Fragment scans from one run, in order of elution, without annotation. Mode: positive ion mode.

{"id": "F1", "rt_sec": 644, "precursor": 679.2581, "Mz": [272.871, 288.879, 289.885, 337.107, 338.115, 365.138, 366.142, 367.157, 638.434, 677.411], "i": [3, 4, 3, 45, 7, 100, 23, 3, 3, 10]}

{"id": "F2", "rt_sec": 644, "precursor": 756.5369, "Mz": [173.154, 175.134, 313.193, 380.248, 438.288, 467.306, 467.816, 496.330, 496.835, 525.349, 554.378, 554.871, 756.535], "i": [4, 6, 4, 6, 9, 9, 4, 5, 4, 7, 5, 5, 100]}

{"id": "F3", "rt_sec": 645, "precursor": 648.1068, "Mz": [174.073, 175.135, 337.107, 338.112, 371.242, 380.255, 389.253, 408.259, 438.288, 445.285, 447.296, 467.310, 496.330, 621.421, 648.108], "i": [3, 3, 46, 6, 2, 2, 3, 3, 3, 3, 3, 2, 3, 2, 100]}

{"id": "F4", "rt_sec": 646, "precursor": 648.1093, "Mz": [174.073, 193.770, 203.098, 233.115, 249.057, 261.140, 337.108, 338.113, 389.249, 409.271, 438.291, 447.296, 467.321, 496.332, 505.339, 563.385, 621.423, 648.111], "i": [2, 2, 2, 1, 1, 2, 28, 3, 2, 2, 3, 3, 3, 2, 2, 2, 2, 100]}

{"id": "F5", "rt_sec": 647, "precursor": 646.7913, "Mz": [155.083, 157.107, 186.127, 232.119, 313.204, 337.106, 380.245, 409.268, 429.285, 438.287, 447.296, 467.310, 496.335, 505.340, 563.379, 564.384, 621.422, 622.422], "i": [18, 14, 20, 18, 14, 100, 11, 12, 13, 16, 21, 21, 16, 21, 19, 11, 22, 11]}

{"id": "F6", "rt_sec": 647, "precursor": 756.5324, "Mz": [117.093, 157.105, 175.136, 380.248, 389.253, 409.278, 438.293, 438.795, 467.317, 496.342, 525.362, 525.849, 583.401, 737.518, 756.533], "i": [6, 5, 6, 7, 6, 8, 5, 6, 14, 8, 8, 5, 6, 6, 100]}

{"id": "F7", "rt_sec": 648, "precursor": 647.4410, "Mz": [117.090, 174.074, 175.073, 203.093, 232.109, 337.107, 338.110, 351.225, 409.269, 409.770, 438.290, 447.296, 467.313, 496.334, 505.337, 563.379, 621.421, 647.439], "i": [5, 6, 5, 5, 5, 34, 5, 5, 6, 4, 8, 8, 7, 7, 6, 8, 10, 100]}

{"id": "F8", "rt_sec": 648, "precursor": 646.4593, "Mz": [117.092, 155.078, 203.091, 232.117, 337.109, 371.245, 380.249, 380.750, 387.239, 389.253, 409.271, 409.773, 438.291, 447.295, 467.310, 496.338, 563.387, 621.417], "i": [48, 23, 30, 29, 100, 38, 38, 23, 20, 32, 43, 22, 34, 62, 48, 40, 41, 33]}

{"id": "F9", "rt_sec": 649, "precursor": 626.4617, "Mz": [87.043, 99.080, 108.086, 115.075, 117.091, 175.135, 389.255, 409.273, 438.292, 447.300, 540.005, 541.015, 559.018, 622.038, 623.036, 623.388, 624.038, 624.380], "i": [3, 5, 5, 3, 12, 7, 5, 3, 4, 3, 3, 11, 4, 4, 100, 8, 26, 3]}

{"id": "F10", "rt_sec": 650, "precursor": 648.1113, "Mz": [157.106, 174.073, 186.125, 232.114, 337.106, 338.112, 380.251, 389.254, 409.271, 438.290, 447.298, 467.308, 496.331, 496.831, 505.339, 563.384, 621.428, 648.110], "i": [1, 1, 2, 1, 8, 1, 2, 2, 3, 2, 2, 2, 1, 1, 2, 2, 2, 100]}

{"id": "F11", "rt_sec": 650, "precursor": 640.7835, "Mz": [117.092, 175.134, 351.228, 380.250, 389.255, 409.270, 409.774, 438.291, 438.791, 447.296, 467.310, 467.814, 496.332, 505.336, 525.352, 638.094, 638.428, 638.764], "i": [43, 37, 40, 71, 66, 88, 44, 81, 46, 83, 100, 36, 54, 46, 45, 64, 48, 43]}

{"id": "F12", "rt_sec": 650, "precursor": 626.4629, "Mz": [87.044, 99.081, 108.086, 115.077, 117.091, 157.124, 175.134, 233.177, 447.298, 478.994, 505.340, 540.007, 541.013, 559.022, 623.037, 623.375, 624.040, 624.386], "i": [6, 6, 3, 7, 19, 4, 10, 5, 3, 4, 3, 3, 8, 4, 100, 6, 26, 4]}

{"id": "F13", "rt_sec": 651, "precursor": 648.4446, "Mz": [117.091, 203.093, 337.107, 371.243, 380.250, 389.253, 409.269, 409.770, 438.291, 438.794, 447.297, 467.312, 496.332, 505.337, 525.354, 563.379, 621.420, 648.445], "i": [1, 1, 5, 1, 1, 2, 2, 1, 2, 1, 3, 2, 1, 2, 1, 2, 2, 100]}

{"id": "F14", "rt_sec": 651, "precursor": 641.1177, "Mz": [117.092, 351.228, 380.248, 380.751, 389.255, 409.271, 409.771, 438.291, 438.793, 447.295, 467.313, 467.814, 496.334, 496.834, 505.338, 525.353, 563.381, 638.096], "i": [51, 46, 83, 44, 82, 99, 43, 87, 59, 100, 76, 58, 47, 38, 51, 44, 40, 37]}

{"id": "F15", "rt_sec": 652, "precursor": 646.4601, "Mz": [117.092, 174.071, 186.124, 203.094, 232.116, 313.200, 337.111, 389.255, 409.269, 438.293, 438.795, 447.296, 467.315, 467.815, 496.333, 505.338, 563.385, 621.420], "i": [44, 36, 39, 40, 40, 37, 86, 82, 73, 66, 50, 100, 46, 38, 40, 53, 68, 77]}

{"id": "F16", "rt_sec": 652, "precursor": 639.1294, "Mz": [117.091, 186.126, 313.202, 351.226, 371.243, 380.250, 389.254, 409.268, 409.772, 438.291, 438.794, 447.295, 467.312, 467.814, 496.332, 505.339, 525.352, 563.381], "i": [46, 38, 39, 41, 42, 82, 68, 92, 49, 99, 58, 85, 100, 48, 63, 55, 42, 37]}

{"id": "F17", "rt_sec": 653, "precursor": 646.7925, "Mz": [117.089, 203.094, 232.115, 337.109, 380.248, 389.256, 409.269, 438.292, 438.788, 447.296, 467.311, 467.815, 496.335, 505.339, 506.341, 525.357, 563.382, 621.423], "i": [62, 50, 48, 94, 83, 99, 76, 81, 49, 98, 82, 57, 49, 92, 43, 53, 72, 100]}

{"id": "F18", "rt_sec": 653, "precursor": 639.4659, "Mz": [117.091, 351.228, 371.242, 380.249, 389.254, 409.271, 409.771, 438.290, 438.794, 447.297, 467.311, 467.816, 496.334, 496.835, 505.338, 525.354, 554.372, 621.421], "i": [55, 41, 36, 75, 70, 100, 44, 100, 43, 94, 100, 40, 63, 36, 67, 49, 34, 33]}

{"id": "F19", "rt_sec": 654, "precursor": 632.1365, "Mz": [87.044, 99.081, 108.085, 115.075, 117.091, 137.107, 157.124, 166.129, 175.134, 233.177, 389.255, 447.296, 505.337, 563.378, 621.423, 628.764, 629.097, 629.433], "i": [37, 29, 100, 39, 73, 54, 47, 35, 57, 28, 44, 72, 55, 33, 37, 24, 49, 25]}

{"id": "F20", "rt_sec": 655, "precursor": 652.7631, "Mz": [117.091, 203.094, 249.061, 337.108, 338.112, 365.154, 389.257, 447.294, 505.336, 563.384, 621.423, 648.443, 648.779, 649.114, 649.448, 649.782, 650.117, 652.771], "i": [7, 5, 7, 74, 9, 5, 6, 5, 5, 7, 7, 6, 14, 100, 81, 26, 9, 10]}

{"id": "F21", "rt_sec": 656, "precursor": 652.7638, "Mz": [117.092, 203.093, 247.050, 307.105, 337.107, 338.110, 365.148, 423.192, 447.296, 563.383, 621.421, 648.446, 648.780, 649.112, 649.448, 649.783, 650.117, 652.772], "i": [7, 6, 9, 8, 89, 13, 6, 7, 6, 10, 10, 9, 21, 100, 92, 40, 12, 9]}

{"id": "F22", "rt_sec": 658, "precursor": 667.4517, "Mz": [115.076, 203.091, 232.111, 233.172, 389.255, 447.290, 467.317, 558.020, 563.381, 665.467, 667.457], "i": [7, 10, 8, 5, 7, 6, 6, 7, 5, 7, 100]}

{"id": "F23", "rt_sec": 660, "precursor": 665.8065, "Mz": [175.133, 232.113, 371.241, 380.247, 409.262, 437.275, 445.274, 447.291, 467.310, 503.329, 505.342, 524.338, 563.386, 621.426, 661.468, 663.477], "i": [42, 64, 34, 35, 40, 45, 34, 53, 37, 36, 99, 38, 39, 88, 43, 100]}

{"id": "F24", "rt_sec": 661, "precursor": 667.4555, "Mz": [174.070, 175.134, 186.125, 351.227, 380.249, 389.251, 409.268, 438.294, 447.294, 466.299, 467.310, 505.341, 525.350, 525.860, 561.359, 563.378, 621.418, 667.457], "i": [2, 1, 2, 1, 2, 2, 2, 3, 3, 2, 3, 2, 3, 2, 1, 2, 2, 100]}

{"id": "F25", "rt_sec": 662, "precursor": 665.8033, "Mz": [115.074, 117.091, 157.122, 174.073, 380.242, 389.251, 409.269, 409.773, 438.290, 445.276, 447.295, 467.313, 496.341, 496.833, 525.350, 561.363, 563.385, 621.422], "i": [34, 75, 36, 58, 48, 55, 96, 56, 66, 39, 65, 100, 35, 36, 40, 42, 35, 47]}

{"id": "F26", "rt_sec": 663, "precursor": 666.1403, "Mz": [380.247, 380.751, 389.253, 409.269, 409.775, 438.287, 438.794, 447.300, 467.308, 467.821, 496.335, 505.338, 525.355, 525.854, 554.381, 563.383, 621.424, 663.463], "i": [44, 35, 34, 59, 31, 100, 55, 85, 66, 40, 49, 68, 45, 29, 34, 59, 90, 36]}

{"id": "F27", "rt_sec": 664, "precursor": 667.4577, "Mz": [175.133, 186.127, 313.204, 380.248, 389.254, 409.273, 409.772, 438.294, 447.296, 467.314, 467.818, 496.335, 496.835, 505.339, 525.355, 563.380, 621.427, 667.458], "i": [1, 1, 1, 2, 3, 2, 2, 4, 4, 3, 2, 1, 1, 3, 2, 2, 3, 100]}

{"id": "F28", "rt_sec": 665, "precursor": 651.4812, "Mz": [99.080, 108.086, 115.076, 117.091, 157.122, 166.129, 175.134, 337.107, 338.112, 389.257, 447.299, 505.341, 563.380, 648.111, 648.445, 648.780, 649.116, 649.452], "i": [3, 7, 4, 6, 4, 3, 5, 25, 9, 3, 4, 6, 4, 68, 100, 57, 24, 7]}

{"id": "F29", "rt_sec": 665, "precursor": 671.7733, "Mz": [203.094, 249.062, 286.885, 621.425, 667.793, 668.128, 668.461, 668.795, 669.131, 669.445], "i": [2, 2, 3, 3, 13, 100, 79, 38, 15, 3]}

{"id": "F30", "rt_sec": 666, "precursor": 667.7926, "Mz": [117.090, 186.124, 351.227, 380.251, 389.256, 409.272, 409.774, 438.289, 438.796, 447.297, 467.315, 467.813, 496.334, 496.838, 505.336, 563.382, 621.421, 667.792], "i": [1, 1, 1, 2, 2, 3, 1, 2, 1, 3, 2, 1, 1, 1, 3, 2, 2, 100]}

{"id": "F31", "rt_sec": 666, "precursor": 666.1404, "Mz": [117.091, 175.133, 186.127, 313.203, 380.250, 380.750, 389.255, 409.271, 438.292, 447.296, 467.312, 496.332, 505.338, 525.355, 554.368, 563.381, 621.422, 622.426], "i": [56, 46, 33, 33, 64, 34, 85, 69, 71, 96, 88, 74, 100, 37, 37, 54, 67, 53]}

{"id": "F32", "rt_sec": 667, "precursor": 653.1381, "Mz": [99.080, 108.086, 115.076, 117.092, 137.107, 157.123, 166.131, 175.133, 195.149, 233.176, 337.107, 338.114, 389.257, 447.296, 505.341, 563.380, 564.381, 621.419], "i": [13, 27, 10, 29, 21, 15, 16, 23, 10, 12, 100, 13, 14, 19, 16, 15, 8, 11]}

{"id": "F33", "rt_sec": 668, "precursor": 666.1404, "Mz": [117.091, 351.231, 371.246, 380.248, 389.252, 409.271, 438.289, 438.794, 447.292, 467.313, 496.331, 496.832, 505.337, 525.355, 525.855, 554.376, 563.379, 621.425], "i": [44, 43, 36, 63, 91, 90, 100, 50, 93, 82, 77, 44, 89, 63, 39, 43, 77, 75]}

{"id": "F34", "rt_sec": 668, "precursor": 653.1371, "Mz": [87.044, 99.081, 108.086, 115.075, 117.090, 137.108, 157.122, 166.129, 175.133, 233.179, 337.107, 338.113, 389.255, 429.284, 447.295, 505.338, 563.388, 621.422], "i": [14, 20, 53, 24, 39, 20, 29, 21, 42, 19, 100, 17, 24, 11, 36, 27, 23, 23]}

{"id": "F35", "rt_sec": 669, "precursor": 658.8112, "Mz": [117.091, 313.201, 351.228, 380.250, 389.254, 409.269, 409.771, 438.290, 438.792, 447.295, 467.313, 467.814, 496.334, 496.832, 505.337, 525.354, 525.855, 621.423], "i": [52, 30, 37, 75, 76, 100, 43, 97, 56, 82, 87, 43, 50, 38, 47, 56, 31, 32]}

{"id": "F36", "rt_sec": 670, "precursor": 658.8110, "Mz": [117.091, 175.134, 351.228, 380.249, 380.751, 389.253, 409.269, 409.770, 438.291, 438.795, 447.295, 467.311, 467.811, 496.332, 496.833, 505.338, 525.353, 563.379], "i": [49, 42, 50, 89, 46, 75, 88, 43, 100, 57, 93, 92, 46, 90, 50, 53, 57, 46]}

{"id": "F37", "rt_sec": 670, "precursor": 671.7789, "Mz": [249.064, 447.296, 621.422, 667.794, 668.033, 668.126, 668.461, 668.794, 669.129, 669.467], "i": [3, 2, 3, 17, 2, 100, 82, 39, 13, 4]}

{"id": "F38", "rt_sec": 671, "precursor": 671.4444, "Mz": [667.458, 667.792, 668.127, 668.460, 668.793, 669.130, 669.464], "i": [5, 72, 100, 65, 21, 6, 2]}

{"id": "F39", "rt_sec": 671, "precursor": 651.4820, "Mz": [108.086, 115.076, 117.091, 137.107, 157.123, 166.130, 175.135, 233.175, 337.108, 338.110, 389.254, 447.297, 505.338, 563.379, 621.421, 648.112, 648.446, 649.111], "i": [60, 26, 35, 28, 21, 16, 36, 18, 100, 21, 27, 19, 25, 22, 19, 30, 29, 17]}

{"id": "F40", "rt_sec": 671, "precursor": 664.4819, "Mz": [117.091, 351.227, 380.248, 380.748, 389.253, 409.267, 409.771, 438.291, 438.791, 447.297, 467.311, 467.811, 496.331, 496.835, 505.338, 525.355, 563.381, 621.424], "i": [46, 31, 62, 30, 55, 66, 42, 97, 44, 100, 64, 37, 58, 38, 59, 49, 51, 58]}

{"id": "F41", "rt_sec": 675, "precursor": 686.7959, "Mz": [115.076, 203.096, 337.113, 379.729, 387.236, 409.263, 438.295, 445.261, 447.294, 467.322, 496.338, 505.334, 525.355, 554.375, 621.418, 667.800, 679.466, 686.802], "i": [3, 4, 9, 3, 4, 3, 4, 4, 8, 5, 3, 4, 6, 4, 3, 4, 6, 100]}

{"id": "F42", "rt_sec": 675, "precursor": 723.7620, "Mz": [667.119, 667.462, 667.791, 668.056, 668.126, 668.461, 668.799], "i": [4, 82, 100, 4, 45, 33, 14]}

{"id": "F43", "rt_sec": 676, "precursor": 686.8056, "Mz": [174.074, 232.121, 261.132, 290.158, 337.109, 389.256, 408.266, 409.267, 438.292, 445.282, 447.296, 467.309, 554.379, 563.374, 611.915, 621.417, 679.460, 686.804], "i": [2, 3, 3, 3, 4, 4, 3, 3, 5, 3, 3, 4, 3, 4, 2, 5, 4, 100]}

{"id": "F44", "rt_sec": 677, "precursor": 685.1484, "Mz": [117.089, 337.105, 371.243, 389.256, 409.273, 409.779, 438.289, 447.294, 466.314, 467.809, 487.323, 496.340, 496.832, 505.334, 525.356, 525.847, 621.411, 679.463], "i": [52, 79, 53, 56, 67, 58, 48, 79, 40, 49, 38, 45, 50, 61, 46, 44, 55, 100]}

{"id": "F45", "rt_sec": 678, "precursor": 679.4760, "Mz": [337.108, 338.112, 351.225, 365.139, 366.144, 380.247, 387.239, 408.258, 438.290, 445.278, 466.303, 467.305, 495.323, 505.335, 676.786, 677.123, 677.460, 677.791], "i": [37, 11, 8, 100, 24, 9, 8, 8, 11, 10, 8, 11, 9, 11, 43, 59, 38, 15]}

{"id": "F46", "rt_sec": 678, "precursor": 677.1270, "Mz": [117.089, 175.133, 337.107, 338.113, 351.226, 365.139, 366.140, 389.253, 409.268, 438.292, 438.793, 445.278, 447.294, 467.308, 496.335, 554.374, 621.420, 677.121], "i": [7, 8, 48, 8, 10, 100, 22, 9, 15, 10, 8, 11, 8, 10, 15, 9, 7, 52]}

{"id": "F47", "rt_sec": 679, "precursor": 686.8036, "Mz": [174.074, 175.135, 186.125, 337.106, 380.246, 389.251, 409.259, 438.293, 447.294, 467.316, 496.328, 496.832, 505.334, 525.349, 563.382, 621.420, 679.469, 686.803], "i": [2, 2, 2, 2, 3, 4, 2, 3, 3, 2, 3, 2, 2, 2, 2, 3, 4, 100]}

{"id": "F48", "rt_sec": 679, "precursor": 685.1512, "Mz": [117.091, 337.107, 351.223, 380.245, 380.754, 389.252, 409.271, 438.289, 445.283, 447.296, 467.311, 505.332, 525.356, 554.372, 563.375, 564.386, 621.414, 679.457], "i": [44, 49, 51, 50, 44, 77, 63, 94, 61, 99, 99, 70, 53, 49, 62, 40, 100, 75]}

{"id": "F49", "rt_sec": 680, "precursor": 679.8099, "Mz": [337.106, 365.139, 366.142, 380.249, 389.255, 409.266, 437.283, 438.287, 447.296, 467.313, 467.812, 496.333, 505.339, 525.352, 676.785, 677.122, 677.458, 677.795], "i": [42, 100, 21, 14, 15, 13, 12, 18, 16, 21, 11, 16, 12, 11, 47, 57, 28, 17]}

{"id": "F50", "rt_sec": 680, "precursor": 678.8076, "Mz": [186.124, 337.104, 365.138, 366.142, 380.247, 389.253, 409.270, 438.289, 438.792, 447.297, 467.311, 496.334, 496.836, 505.341, 525.352, 621.423, 676.788, 677.123], "i": [11, 44, 100, 24, 16, 12, 14, 18, 17, 16, 17, 14, 11, 9, 10, 12, 61, 59]}

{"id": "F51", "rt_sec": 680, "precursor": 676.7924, "Mz": [115.076, 117.091, 337.107, 351.231, 365.137, 366.140, 380.246, 409.270, 437.281, 438.291, 438.788, 447.295, 467.311, 467.808, 495.330, 496.329, 554.374, 676.787], "i": [11, 13, 43, 11, 100, 20, 13, 19, 10, 20, 10, 17, 17, 15, 9, 19, 9, 58]}

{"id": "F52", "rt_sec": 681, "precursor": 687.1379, "Mz": [117.092, 351.221, 380.247, 380.750, 389.251, 409.269, 438.293, 438.797, 447.296, 467.312, 496.336, 505.339, 525.355, 563.380, 621.420, 679.460, 680.454, 687.139], "i": [2, 2, 3, 2, 3, 3, 4, 2, 4, 2, 3, 2, 2, 1, 3, 3, 1, 100]}

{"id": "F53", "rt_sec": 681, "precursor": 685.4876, "Mz": [313.201, 331.213, 371.241, 380.250, 389.252, 409.269, 438.292, 447.297, 467.310, 496.334, 496.834, 505.337, 525.355, 554.370, 563.377, 621.422, 679.458, 680.465], "i": [38, 32, 27, 52, 61, 82, 100, 59, 86, 55, 50, 65, 48, 28, 60, 67, 56, 29]}

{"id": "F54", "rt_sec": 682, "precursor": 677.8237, "Mz": [117.088, 337.106, 351.229, 365.138, 366.140, 380.250, 389.255, 409.271, 438.292, 438.792, 447.295, 466.303, 467.310, 496.333, 496.832, 525.350, 554.380, 621.424], "i": [15, 52, 18, 100, 18, 17, 17, 29, 43, 21, 23, 15, 32, 29, 16, 17, 16, 15]}

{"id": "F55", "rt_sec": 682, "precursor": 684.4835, "Mz": [117.091, 186.125, 351.226, 380.249, 389.254, 409.270, 438.290, 447.293, 467.312, 467.811, 496.333, 496.838, 505.340, 525.354, 554.376, 563.378, 621.424, 679.464], "i": [43, 37, 38, 55, 79, 69, 93, 65, 100, 53, 81, 37, 68, 48, 52, 48, 61, 72]}

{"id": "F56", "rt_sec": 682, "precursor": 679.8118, "Mz": [117.091, 337.106, 365.139, 366.141, 380.249, 389.254, 409.269, 438.291, 438.790, 447.296, 467.313, 467.816, 496.333, 505.340, 525.353, 676.788, 677.123, 677.456], "i": [24, 45, 100, 22, 28, 22, 31, 41, 20, 31, 40, 22, 34, 24, 23, 31, 40, 27]}

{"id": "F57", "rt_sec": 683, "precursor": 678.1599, "Mz": [175.135, 337.108, 365.139, 366.143, 371.245, 380.246, 389.254, 409.269, 438.291, 438.791, 447.298, 467.311, 467.812, 496.333, 496.834, 505.337, 525.354, 621.419], "i": [19, 54, 100, 27, 19, 25, 27, 36, 53, 21, 40, 44, 22, 38, 19, 24, 25, 18]}

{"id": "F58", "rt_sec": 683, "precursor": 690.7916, "Mz": [686.804, 687.139, 687.473, 687.807, 688.143, 688.477], "i": [8, 100, 89, 55, 18, 6]}

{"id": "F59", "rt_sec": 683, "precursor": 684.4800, "Mz": [117.091, 351.226, 371.242, 380.248, 389.254, 409.271, 438.289, 438.792, 447.297, 467.312, 467.808, 496.331, 496.835, 505.337, 525.355, 563.387, 621.421, 679.464], "i": [47, 52, 46, 68, 74, 84, 97, 64, 100, 92, 46, 84, 51, 97, 70, 67, 77, 90]}

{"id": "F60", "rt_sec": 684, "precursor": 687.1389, "Mz": [117.090, 351.227, 380.247, 389.253, 409.270, 438.289, 438.789, 447.297, 467.310, 467.811, 496.331, 505.338, 525.352, 554.375, 563.377, 621.424, 679.464, 687.138], "i": [2, 1, 2, 2, 3, 3, 2, 2, 3, 1, 2, 2, 2, 1, 3, 3, 3, 100]}

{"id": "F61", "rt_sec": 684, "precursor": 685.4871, "Mz": [313.202, 351.227, 371.240, 380.250, 389.254, 409.270, 409.771, 438.289, 447.295, 467.311, 496.330, 496.836, 505.336, 525.349, 554.369, 563.376, 621.421, 679.464], "i": [33, 46, 33, 61, 86, 100, 43, 66, 72, 82, 46, 34, 82, 44, 42, 57, 51, 70]}

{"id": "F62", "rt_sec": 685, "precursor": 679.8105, "Mz": [117.091, 175.134, 337.106, 365.138, 366.140, 380.249, 389.253, 409.269, 438.288, 438.792, 447.298, 467.312, 496.330, 505.340, 525.352, 525.857, 563.379, 621.419], "i": [28, 26, 47, 100, 25, 51, 39, 51, 53, 30, 42, 75, 55, 34, 38, 25, 30, 27]}

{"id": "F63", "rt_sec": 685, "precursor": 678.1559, "Mz": [117.090, 313.201, 337.106, 351.227, 365.138, 366.143, 380.250, 389.252, 409.269, 438.289, 438.795, 447.296, 467.310, 467.811, 496.332, 505.341, 525.353, 554.372], "i": [26, 20, 44, 21, 100, 23, 36, 28, 51, 58, 20, 44, 56, 20, 49, 32, 29, 22]}

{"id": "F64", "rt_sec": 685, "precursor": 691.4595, "Mz": [174.074, 203.097, 249.062, 447.294, 505.334, 563.377, 621.426, 679.457, 680.471, 687.136, 687.473, 687.732, 687.807, 688.141, 688.474, 688.809, 689.140, 691.461], "i": [4, 3, 3, 3, 3, 5, 5, 5, 3, 8, 16, 4, 100, 73, 39, 8, 3, 9]}

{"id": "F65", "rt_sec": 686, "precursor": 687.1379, "Mz": [313.200, 380.247, 389.254, 409.269, 438.292, 438.793, 447.298, 467.313, 467.813, 496.333, 496.835, 505.336, 525.353, 525.856, 563.379, 621.420, 679.464, 687.138], "i": [1, 2, 2, 3, 3, 1, 3, 3, 2, 3, 1, 2, 2, 1, 2, 2, 3, 100]}

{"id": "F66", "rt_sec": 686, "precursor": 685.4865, "Mz": [117.092, 371.244, 380.251, 389.255, 409.269, 409.773, 438.289, 438.796, 447.295, 467.311, 467.813, 496.333, 496.835, 505.338, 525.356, 563.378, 621.423, 679.464], "i": [52, 48, 65, 94, 98, 39, 73, 39, 91, 91, 54, 80, 53, 100, 53, 81, 83, 94]}

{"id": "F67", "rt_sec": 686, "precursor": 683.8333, "Mz": [117.091, 380.248, 389.255, 409.269, 409.771, 438.291, 438.792, 447.298, 467.313, 467.814, 496.334, 496.833, 505.339, 525.356, 554.376, 563.382, 621.422, 679.466], "i": [40, 69, 57, 70, 44, 100, 51, 92, 88, 51, 62, 42, 56, 56, 39, 46, 66, 67]}

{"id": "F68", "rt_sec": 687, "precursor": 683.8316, "Mz": [117.091, 380.247, 389.254, 409.269, 438.290, 438.793, 447.297, 467.312, 467.812, 496.332, 496.830, 505.339, 525.351, 525.851, 554.374, 563.381, 621.419, 679.462], "i": [46, 76, 72, 99, 99, 51, 90, 100, 50, 83, 46, 67, 64, 42, 42, 68, 79, 79]}

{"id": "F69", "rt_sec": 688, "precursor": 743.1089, "Mz": [337.108, 686.135, 686.443, 686.804, 687.139, 687.473, 687.807, 688.143, 688.473, 688.805], "i": [2, 2, 2, 91, 100, 54, 33, 10, 6, 2]}

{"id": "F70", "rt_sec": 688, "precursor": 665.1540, "Mz": [117.091, 175.131, 233.179, 409.271, 438.289, 447.301, 663.468], "i": [100, 52, 46, 40, 35, 42, 55]}

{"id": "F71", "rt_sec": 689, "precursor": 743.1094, "Mz": [337.111, 686.455, 686.805, 687.065, 687.138, 687.473, 687.807, 688.139, 688.483], "i": [2, 3, 100, 4, 90, 79, 34, 14, 5]}

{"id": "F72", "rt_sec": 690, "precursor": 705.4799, "Mz": [174.074, 232.114, 261.136, 290.160, 365.139, 366.143, 380.240, 380.755, 389.260, 525.358, 563.392, 679.460, 687.134, 705.476], "i": [6, 6, 7, 11, 100, 16, 6, 6, 6, 6, 7, 10, 6, 82]}

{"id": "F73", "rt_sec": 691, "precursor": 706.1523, "Mz": [115.076, 117.088, 175.136, 204.090, 290.159, 291.149, 351.226, 365.138, 366.140, 466.303, 563.387, 679.450, 686.809, 687.147, 687.473, 706.149], "i": [7, 7, 5, 5, 8, 6, 6, 91, 22, 5, 5, 7, 6, 6, 4, 100]}

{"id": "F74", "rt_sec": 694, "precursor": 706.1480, "Mz": [99.083, 115.076, 117.092, 232.118, 365.138, 366.143, 389.254, 409.269, 409.768, 437.280, 438.292, 438.796, 447.300, 467.812, 496.334, 554.885, 563.383, 706.149], "i": [4, 3, 4, 3, 45, 8, 3, 6, 4, 4, 3, 3, 4, 3, 5, 4, 3, 100]}

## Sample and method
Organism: Homo sapiens
Instrument: maXis
Preparation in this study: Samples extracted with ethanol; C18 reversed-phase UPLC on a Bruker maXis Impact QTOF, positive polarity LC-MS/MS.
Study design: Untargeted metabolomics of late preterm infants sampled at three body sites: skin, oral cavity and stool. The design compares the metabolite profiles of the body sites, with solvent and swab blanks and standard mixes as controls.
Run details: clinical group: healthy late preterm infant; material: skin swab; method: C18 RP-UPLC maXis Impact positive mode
